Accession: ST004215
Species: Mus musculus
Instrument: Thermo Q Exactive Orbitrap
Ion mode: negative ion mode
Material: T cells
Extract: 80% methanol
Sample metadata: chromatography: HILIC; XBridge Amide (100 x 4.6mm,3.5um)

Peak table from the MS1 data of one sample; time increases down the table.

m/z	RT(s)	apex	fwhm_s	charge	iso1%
220.0825	793	6.4e4	291	-	-
171.0664	793	5.8e4	27	-	-
116.1051	793	4.5e4	56	-	-
100.9855	793	3.7e4	37	-	-
182.0571	793	2.3e4	27	-	-
190.0508	794	2.5e4	24	-	-
138.0563	794	2.2e4	12	-	-
152.0466	796	2.7e4	206	-	-
136.9912	796	2.5e4	22	-	-
151.0233	796	2.4e4	8	-	-
129.7770	796	2.2e4	15	-	-
88.8490	798	3.0e4	20	-	-
89.2015	798	2.4e4	20	-	-
88.9360	799	1.5e5	20	-	-
129.9308	799	1.1e5	15	-	-
526.9246	799	8.8e4	27	-	-
463.9991	799	3.9e4	41	-	-
505.9470	799	3.7e4	27	-	-
442.0172	801	2.6e5	24	1	11
89.0150	801	8.0e4	24	-	-
535.5850	801	6.4e4	15	2	47
228.1241	801	3.4e4	53	-	-
228.0643	801	3.3e4	74	-	-
157.0618	803	7.3e4	443	-	-
156.9977	803	5.6e4	65	-	-
166.0591	803	3.6e4	53	-	-
116.0676	804	8.0e4	26	-	-
742.0714	804	3.9e4	34	-	-
233.1544	804	3.1e4	116	-	-
136.0074	804	2.6e4	12	-	-
241.9792	804	2.2e4	15	-	-
89.0218	806	3.1e5	26	-	-
130.0824	806	2.7e5	47	-	-
158.9889	806	2.4e5	714	1	9
89.0022	806	1.4e5	27	-	-
546.0743	806	6.6e4	12	-	-
103.0149	806	5.1e4	175	-	-
89.0330	806	4.9e4	14	-	-
252.9604	806	3.1e4	22	-	-
118.9999	806	2.5e4	147	-	-
92.0346	808	4.1e5	37	-	-
119.0315	808	4.3e4	15	-	-
129.0310	808	3.0e4	25	-	-
535.0837	810	1.1e5	19	-	-
425.0808	810	5.6e4	17	-	-
130.0988	810	4.5e4	17	-	-
143.1076	810	3.4e4	60	-	-
608.9290	810	2.3e4	19	-	-
135.0663	810	2.1e4	20	-	-
564.9528	811	1.4e5	20	1	26
89.0335	811	9.3e4	12	-	-
130.1049	811	6.9e4	15	-	-
89.0438	811	4.2e4	31	-	-
586.9344	811	3.8e4	17	-	-
60.0196	811	2.7e4	9	-	-
671.0843	811	2.5e4	12	-	-
504.9429	813	3.3e5	27	-	-
281.9722	813	3.0e5	20	2	32
78.9592	813	2.6e5	19	-	-
633.1294	813	1.9e5	15	1	22
251.9615	813	1.9e5	17	2	25
520.9169	813	6.8e4	22	-	-
241.4787	813	4.9e4	10	-	-
282.9712	813	4.7e4	32	-	-
225.0879	813	4.1e4	56	-	-
116.0854	813	2.4e4	14	-	-
624.9046	813	2.2e4	15	-	-
240.9768	815	3.6e5	29	-	-
147.0299	815	9.3e4	448	-	-
116.1059	815	4.0e4	31	-	-
542.8986	815	3.3e4	27	-	-
569.0349	815	2.8e4	12	-	-
220.9710	815	2.6e4	31	-	-
131.0463	815	2.6e4	67	-	-
306.0662	816	7.3e4	15	-	-
655.1109	816	5.5e4	17	-	-
92.0116	816	2.4e4	89	-	-
89.0468	820	1.3e5	19	-	-
111.0087	820	4.4e4	43	-	-
170.0824	820	2.7e4	19	-	-
61.0202	820	2.1e4	12	-	-
130.0511	821	2.8e5	15	-	-
127.0013	821	2.0e5	7	-	-
144.0414	821	2.4e4	48	-	-
132.0668	821	2.3e4	10	-	-
234.0981	821	2.3e4	26	-	-
130.0829	823	2.7e5	41	-	-
153.0306	823	3.4e4	268	-	-
203.0825	823	2.9e4	243	-	-
129.7771	823	2.4e4	29	-	-
138.0308	823	2.1e4	12	-	-
89.0345	825	6.4e4	15	-	-
229.1555	825	5.2e4	75	-	-
130.0970	825	4.5e4	29	-	-
61.0203	825	2.8e4	21	-	-
130.1005	825	2.3e4	7	-	-
206.0821	825	2.3e4	75	-	-
200.1404	828	6.1e4	44	-	-
141.0298	828	3.5e4	29	-	-
92.0346	830	4.3e5	19	-	-
